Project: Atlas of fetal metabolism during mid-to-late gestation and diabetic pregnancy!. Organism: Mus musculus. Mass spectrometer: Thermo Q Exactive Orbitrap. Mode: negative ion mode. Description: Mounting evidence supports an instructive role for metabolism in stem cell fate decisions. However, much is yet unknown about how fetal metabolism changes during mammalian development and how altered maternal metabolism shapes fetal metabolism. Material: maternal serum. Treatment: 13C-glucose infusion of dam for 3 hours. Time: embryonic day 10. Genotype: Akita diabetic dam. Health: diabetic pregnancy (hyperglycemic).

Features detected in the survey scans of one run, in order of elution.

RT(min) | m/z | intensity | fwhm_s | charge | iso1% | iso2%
15.03 | 182.9902 | 9.9e4 | 87 | - | - | -
15.03 | 392.8617 | 7.9e4 | 108 | - | - | -
15.03 | 329.9230 | 4.4e4 | 115 | - | - | -
15.03 | 416.8310 | 2.6e4 | 133 | - | - | -
15.03 | 198.9481 | 1.7e4 | 112 | - | - | -
15.03 | 232.9484 | 1.6e4 | 104 | - | - | -
15.03 | 526.8456 | 1.5e4 | 56 | - | - | -
15.09 | 232.9235 | 8.3e4 | 108 | - | - | -
15.09 | 173.9560 | 7.3e4 | 122 | - | - | -
15.09 | 311.1676 | 2.5e4 | 310 | - | - | -
15.09 | 316.8812 | 1.8e4 | 94 | - | - | -
15.09 | 354.9024 | 1.7e4 | 112 | - | - | -
15.09 | 330.9122 | 1.7e4 | 122 | - | - | -
15.09 | 292.9151 | 1.6e4 | 69 | - | - | -
15.09 | 372.9133 | 1.5e4 | 123 | - | - | -
15.15 | 94.9914 | 4.7e5 | 49 | - | - | -
15.15 | 250.9466 | 3.5e5 | 143 | - | - | -
15.15 | 328.9237 | 3.0e5 | 119 | - | - | -
15.15 | 406.9007 | 1.7e5 | 119 | - | - | -
15.15 | 183.0288 | 8.8e4 | 14 | - | - | -
15.15 | 332.8949 | 7.8e4 | 115 | - | - | -
15.15 | 252.9434 | 2.3e4 | 133 | - | - | -
15.15 | 232.9357 | 1.9e4 | 115 | - | - | -
15.21 | 101.0592 | 3.3e5 | 48 | - | - | -
15.21 | 314.8847 | 1.8e5 | 129 | - | - | -
15.21 | 170.9954 | 6.6e4 | 233 | - | - | -
15.21 | 251.9461 | 3.6e4 | 140 | - | - | -
15.21 | 182.9965 | 3.3e4 | 17 | - | - | -
15.21 | 94.9688 | 2.2e4 | 52 | - | - | -
15.21 | 270.8921 | 2.2e4 | 112 | - | - | -
15.21 | 492.8603 | 1.6e4 | 126 | - | - | -
15.27 | 184.9334 | 3.3e4 | 70 | - | - | -
15.27 | 234.9312 | 2.0e4 | 189 | - | - | -
15.27 | 276.9250 | 1.6e4 | 69 | - | - | -
15.32 | 182.8954 | 7.2e4 | 21 | - | - | -
15.32 | 370.8506 | 2.9e4 | 108 | - | - | -
15.38 | 154.9457 | 9.4e4 | 122 | - | - | -
15.38 | 414.8433 | 7.2e4 | 112 | 1 | 24 | -
15.38 | 154.9707 | 2.5e4 | 105 | - | - | -
15.38 | 393.8609 | 2.0e4 | 115 | - | - | -
15.38 | 408.9000 | 1.6e4 | 87 | - | - | -
15.44 | 172.9688 | 2.7e5 | 147 | - | - | -
15.44 | 498.8250 | 2.7e4 | 119 | 1 | 31 | -
15.50 | 94.9914 | 4.9e5 | 21 | - | - | -
15.50 | 182.9427 | 1.5e4 | 56 | - | - | -
15.55 | 436.8249 | 3.0e4 | 129 | - | - | -
15.55 | 255.9176 | 2.5e4 | 129 | - | - | -
15.61 | 184.9353 | 2.1e4 | 17 | - | - | -
15.66 | 254.9180 | 2.3e5 | 129 | - | - | -
15.66 | 354.8770 | 1.2e5 | 115 | - | - | -
15.66 | 336.8667 | 6.7e4 | 133 | - | - | -
15.66 | 182.9984 | 2.1e4 | 38 | - | - | -
15.66 | 316.0436 | 1.9e4 | 186 | - | - | -
15.66 | 392.8332 | 1.7e4 | 83 | - | - | -
15.66 | 256.9147 | 1.7e4 | 122 | - | - | -
15.73 | 520.8068 | 4.4e4 | 87 | - | - | -
15.73 | 272.0177 | 4.1e4 | 199 | - | - | -
15.73 | 476.8158 | 2.1e4 | 55 | - | - | -
15.79 | 183.0294 | 8.5e4 | 31 | - | - | -
15.79 | 290.0282 | 5.1e4 | 182 | - | - | -
15.79 | 95.0033 | 1.9e4 | 45 | - | - | -
15.84 | 320.8897 | 3.0e4 | 45 | - | - | -
15.90 | 94.9914 | 5.0e5 | 24 | - | - | -
15.90 | 158.9425 | 8.0e4 | 210 | - | - | -
15.90 | 294.9103 | 6.1e4 | 87 | - | - | -
15.90 | 200.9405 | 2.4e4 | 310 | - | - | -
15.90 | 176.9404 | 2.3e4 | 97 | - | - | -
15.90 | 254.9302 | 1.8e4 | 98 | - | - | -
15.90 | 280.8812 | 1.6e4 | 69 | - | - | -
15.90 | 282.9098 | 1.5e4 | 42 | - | - | -
15.90 | 386.8452 | 1.5e4 | 66 | - | - | -
15.96 | 204.9119 | 2.3e5 | 87 | - | - | -
15.96 | 194.9509 | 1.5e5 | 126 | - | - | -
15.96 | 376.8588 | 8.6e4 | 76 | 1 | 17 | 13
15.96 | 276.9003 | 3.5e4 | 90 | - | - | -
15.96 | 442.8296 | 2.8e4 | 35 | - | - | -
15.96 | 420.8507 | 2.3e4 | 126 | - | - | -
15.96 | 290.8870 | 2.2e4 | 28 | - | - | -
15.96 | 240.8886 | 1.8e4 | 136 | - | - | -
15.96 | 326.8501 | 1.6e4 | 35 | - | - | -
16.01 | 224.9145 | 9.9e4 | 129 | - | - | -
16.01 | 312.0100 | 8.0e4 | 98 | - | - | -
16.01 | 460.8406 | 4.4e4 | 38 | - | - | -
16.01 | 323.8728 | 3.7e4 | 28 | 1 | 34 | -
16.01 | 260.9222 | 3.2e4 | 42 | - | - | -
16.01 | 156.9505 | 1.9e4 | 126 | - | - | -
16.01 | 355.9994 | 1.6e4 | 49 | - | - | -
16.01 | 206.9099 | 1.6e4 | 55 | - | - | -
16.01 | 526.8136 | 1.6e4 | 28 | - | - | -
16.08 | 244.9046 | 1.9e5 | 45 | - | - | -
16.08 | 310.8764 | 1.6e5 | 35 | - | - | -
16.08 | 264.9074 | 6.8e4 | 45 | - | - | -
16.08 | 234.9436 | 5.8e4 | 52 | - | - | -
16.08 | 377.9814 | 5.8e4 | 45 | - | - | -
16.08 | 482.8225 | 5.0e4 | 28 | - | - | -
16.08 | 300.9154 | 4.4e4 | 35 | - | - | -
16.08 | 342.8715 | 4.2e4 | 35 | - | - | -
16.08 | 426.8537 | 3.8e4 | 32 | - | - | -
16.08 | 396.8496 | 3.2e4 | 10 | - | - | -
16.08 | 343.8689 | 3.1e4 | 24 | - | - | -
16.08 | 355.8767 | 3.1e4 | 62 | - | - | -
16.08 | 316.8917 | 3.0e4 | 38 | - | - | -
16.08 | 365.8637 | 2.4e4 | 21 | - | - | -
16.08 | 548.7928 | 2.3e4 | 28 | - | - | -
16.08 | 483.9446 | 1.9e4 | 28 | - | - | -
16.08 | 437.8236 | 1.9e4 | 35 | - | - | -
16.08 | 312.8823 | 1.6e4 | 35 | - | - | -
16.08 | 373.8514 | 1.5e4 | 28 | - | - | -
16.08 | 426.8326 | 1.5e4 | 21 | - | - | -
16.13 | 350.8687 | 1.4e5 | 24 | - | - | -
16.13 | 416.8404 | 1.3e5 | 21 | - | - | -
16.13 | 370.8710 | 6.2e4 | 17 | - | - | -
16.13 | 388.8627 | 5.6e4 | 10 | - | - | -
16.13 | 421.8482 | 5.3e4 | 10 | - | - | -
16.13 | 368.8664 | 5.2e4 | 14 | - | - | -
16.13 | 448.8351 | 5.1e4 | 17 | - | - | -
16.13 | 441.8446 | 4.8e4 | 14 | - | - | -
16.13 | 335.8809 | 4.5e4 | 14 | - | - | -
16.13 | 429.8359 | 4.4e4 | 17 | - | - | -
16.13 | 330.8790 | 4.1e4 | 28 | - | - | -
16.13 | 318.8867 | 4.1e4 | 14 | - | - | -
16.13 | 338.8835 | 3.8e4 | 14 | - | - | -
16.13 | 434.8536 | 3.7e4 | 14 | - | - | -
16.13 | 500.8227 | 2.7e4 | 14 | - | - | -
16.13 | 417.9740 | 2.7e4 | 24 | - | - | -
16.13 | 454.8355 | 2.5e4 | 76 | - | - | -
16.13 | 611.9528 | 1.7e4 | 21 | - | - | -
16.13 | 312.8741 | 1.5e4 | 35 | - | - | -
16.19 | 372.8918 | 1.2e5 | 17 | - | - | -
16.19 | 408.8530 | 1.0e5 | 17 | - | - | -
16.19 | 182.9870 | 9.8e4 | 17 | - | - | -
16.19 | 373.8832 | 9.0e4 | 20 | - | - | -
16.19 | 384.8744 | 7.4e4 | 14 | - | - | -
16.19 | 522.8037 | 5.3e4 | 14 | - | - | -
16.19 | 436.8430 | 5.0e4 | 17 | - | - | -
16.19 | 101.9792 | 4.7e4 | 20 | - | - | -
16.19 | 540.8178 | 3.9e4 | 10 | - | - | -
16.19 | 353.8870 | 3.5e4 | 14 | - | - | -
16.19 | 182.9455 | 3.2e4 | 31 | - | - | -
16.19 | 432.8565 | 3.0e4 | 17 | - | - | -
16.19 | 184.9529 | 2.8e4 | 94 | - | - | -
16.19 | 95.0037 | 1.9e4 | 17 | - | - | -
16.25 | 558.8139 | 7.5e4 | 14 | - | - | -
16.25 | 538.8184 | 6.5e4 | 14 | - | - | -
16.25 | 417.8599 | 6.1e4 | 20 | - | - | -
16.25 | 452.8503 | 5.7e4 | 14 | - | - | -
16.25 | 333.8972 | 5.2e4 | 14 | - | - | -
16.25 | 386.8790 | 3.6e4 | 14 | - | - | -
16.25 | 472.8473 | 3.5e4 | 14 | - | - | -
16.25 | 566.8030 | 2.7e4 | 14 | - | - | -
16.25 | 124.0388 | 2.0e4 | 380 | - | - | -
16.30 | 749.7573 | 1.0e5 | 23 | - | - | -
16.30 | 560.8135 | 4.5e4 | 20 | - | - | -
16.30 | 648.1140 | 4.4e4 | 13 | - | - | -
16.30 | 485.8359 | 3.9e4 | 14 | - | - | -
16.30 | 591.8005 | 3.2e4 | 17 | - | - | -
16.30 | 93.0330 | 3.1e4 | 390 | - | - | -
16.30 | 439.8610 | 2.8e4 | 14 | - | - | -
16.36 | 685.7701 | 3.8e5 | 27 | - | - | -
16.36 | 632.7886 | 3.3e5 | 33 | - | - | -
16.36 | 738.7528 | 2.9e5 | 27 | - | - | -
16.36 | 771.7394 | 2.8e5 | 26 | - | - | -
16.36 | 654.7849 | 2.4e5 | 30 | - | - | -
16.36 | 791.7356 | 2.0e5 | 27 | - | - | -
16.36 | 683.4359 | 1.9e5 | 23 | - | - | -
16.36 | 844.7181 | 1.7e5 | 23 | - | - | -
16.36 | 732.0883 | 1.6e5 | 20 | - | - | -
16.36 | 897.7009 | 1.4e5 | 26 | - | - | -
16.36 | 760.7492 | 1.2e5 | 23 | - | - | -
16.36 | 838.0534 | 1.2e5 | 20 | - | - | -
16.36 | 182.9352 | 1.2e5 | 102 | - | - | -
16.36 | 696.7734 | 1.2e5 | 26 | - | - | -
16.36 | 613.2951 | 1.1e5 | 24 | - | - | -
16.36 | 666.2772 | 1.0e5 | 30 | - | - | -
16.36 | 873.3751 | 7.8e4 | 17 | - | - | -
16.36 | 950.6829 | 7.4e4 | 20 | - | - | -
16.36 | 719.2594 | 7.2e4 | 27 | - | - | -
16.36 | 855.7223 | 7.1e4 | 17 | - | - | -
16.36 | 813.7306 | 6.7e4 | 17 | - | - | -
16.36 | 772.2417 | 5.5e4 | 20 | - | - | -
16.36 | 683.7703 | 4.4e4 | 13 | - | - | -
16.36 | 767.7429 | 3.4e4 | 13 | - | - | -
16.36 | 79.8631 | 2.7e4 | 13 | - | - | -
16.36 | 94.9691 | 2.1e4 | 27 | - | - | -
16.42 | 101.9872 | 3.3e5 | 17 | - | - | -
16.42 | 802.7360 | 2.1e5 | 20 | - | - | -
16.42 | 860.0426 | 1.2e5 | 17 | - | - | -
16.42 | 754.0791 | 1.2e5 | 20 | - | - | -
16.42 | 866.7138 | 1.1e5 | 13 | - | - | -
16.42 | 178.9739 | 6.4e4 | 20 | - | - | -
16.42 | 780.7589 | 4.9e4 | 13 | - | - | -
16.47 | 101.0592 | 3.8e5 | 231 | - | - | -
16.47 | 82.9729 | 3.8e5 | 17 | - | - | -
16.47 | 122.9791 | 3.3e5 | 23 | - | - | -
16.47 | 122.9839 | 1.9e5 | 36 | - | - | -
16.47 | 767.4098 | 1.3e5 | 20 | - | - | -
16.47 | 686.2730 | 9.4e4 | 27 | - | - | -
16.47 | 160.9631 | 8.7e4 | 30 | - | - | -
16.47 | 643.7938 | 7.5e4 | 23 | - | - | -
16.47 | 792.2365 | 7.0e4 | 17 | - | - | -
